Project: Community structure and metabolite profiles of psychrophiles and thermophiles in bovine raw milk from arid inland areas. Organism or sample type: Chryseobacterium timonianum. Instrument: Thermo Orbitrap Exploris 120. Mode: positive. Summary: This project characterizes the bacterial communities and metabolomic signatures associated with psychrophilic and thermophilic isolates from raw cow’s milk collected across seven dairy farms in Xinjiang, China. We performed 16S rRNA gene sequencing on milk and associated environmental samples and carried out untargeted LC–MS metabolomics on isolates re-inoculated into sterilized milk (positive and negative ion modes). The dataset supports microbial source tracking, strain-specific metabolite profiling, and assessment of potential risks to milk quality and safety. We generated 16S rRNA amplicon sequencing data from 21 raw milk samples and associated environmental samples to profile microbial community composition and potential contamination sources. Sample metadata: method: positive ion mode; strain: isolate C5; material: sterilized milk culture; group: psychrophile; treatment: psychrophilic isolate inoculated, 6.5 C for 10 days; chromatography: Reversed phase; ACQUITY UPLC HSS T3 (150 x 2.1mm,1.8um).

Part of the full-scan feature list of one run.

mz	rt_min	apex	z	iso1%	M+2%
358.148	4.73	1.0e5	-	-	-
531.319	4.73	7.3e4	1	24	-
187.065	4.73	6.6e4	-	-	-
293.174	4.73	5.8e4	-	-	-
498.193	4.73	4.9e4	1	44	-
431.277	4.74	9.6e4	1	33	-
347.231	4.75	3.9e5	1	18	-
325.249	4.75	2.4e5	1	27	-
340.231	4.75	2.2e5	1	29	-
295.173	4.75	1.5e5	1	19	12
202.217	4.75	3.9e5	1	12	-
257.223	4.75	1.8e5	1	16	-
279.205	4.75	1.7e5	1	16	-
249.147	4.75	6.7e4	-	-	-
290.270	4.77	4.1e5	1	17	-
306.265	4.78	2.0e5	1	17	-
610.302	4.78	3.4e5	1	42	8
252.236	4.79	9.5e4	-	-	-
200.165	4.79	3.6e5	1	13	-
216.196	4.79	2.9e5	1	13	-
238.178	4.79	1.2e5	-	-	-
334.296	4.79	7.1e4	-	-	-
198.186	4.79	5.9e4	-	-	-
607.259	4.79	5.5e4	2	59	-
222.147	4.80	4.1e5	1	13	-
262.217	4.80	1.8e5	1	17	-
587.396	4.80	1.4e5	1	41	-
376.203	4.80	5.8e4	-	-	-
705.246	4.80	4.9e4	-	-	-
251.734	4.80	3.0e5	-	-	-
439.260	4.80	2.7e5	1	32	6
453.240	4.81	6.6e4	1	30	-
313.127	4.82	3.3e5	1	15	-
471.251	4.82	6.7e4	-	-	-
291.145	4.82	6.5e4	-	-	-
308.171	4.82	4.7e4	-	-	-
244.228	4.83	1.7e5	1	14	-
324.254	4.83	6.7e4	-	-	-
583.378	4.83	5.2e4	2	64	-
542.508	4.85	6.5e4	-	-	-
